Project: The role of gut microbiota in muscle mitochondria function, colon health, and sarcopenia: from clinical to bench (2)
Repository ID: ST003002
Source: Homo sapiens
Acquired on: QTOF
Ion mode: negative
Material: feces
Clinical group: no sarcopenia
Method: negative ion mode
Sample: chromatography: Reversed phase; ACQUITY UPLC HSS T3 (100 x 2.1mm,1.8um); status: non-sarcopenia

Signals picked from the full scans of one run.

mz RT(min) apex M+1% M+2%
229.098 3.17 5.4e2 - -
515.118 3.17 5.4e2 - -
165.913 3.17 4.2e2 - -
513.101 3.17 3.6e2 - -
347.077 3.17 3.6e2 - -
255.087 3.17 2.7e2 - -
178.051 3.18 3.8e2 - -
145.862 3.18 3.6e2 - -
217.108 3.18 2.8e2 - -
443.064 3.19 5.1e2 - -
157.087 3.19 3.9e2 - -
243.897 3.19 3.5e2 - -
241.118 3.21 6.9e2 - -
220.061 3.21 4.0e2 - -
331.118 3.22 3.5e2 - -
422.073 3.22 2.6e2 - -
315.087 3.22 1.0e3 - -
293.066 3.22 7.5e2 - -
323.124 3.22 7.2e2 - -
172.098 3.22 4.2e2 - -
161.062 3.22 3.9e2 - -
179.035 3.23 9.5e2 - -
374.221 3.23 5.7e2 - -
420.056 3.23 3.7e2 - -
424.087 3.23 2.9e2 - -
165.056 3.24 7.2e2 - -
305.103 3.24 4.7e2 - -
236.057 3.24 4.6e2 - -
125.025 3.24 3.2e2 - -
133.030 3.24 2.9e2 - -
97.961 3.24 2.4e2 - -
357.061 3.25 1.3e3 - -
231.069 3.25 1.0e3 - -
575.247 3.25 6.6e2 - -
387.039 3.25 6.1e2 - -
221.082 3.25 4.9e2 - -
412.033 3.25 4.6e2 - -
450.005 3.25 4.3e2 - -
117.020 3.25 4.1e2 - -
177.019 3.25 4.0e2 - -
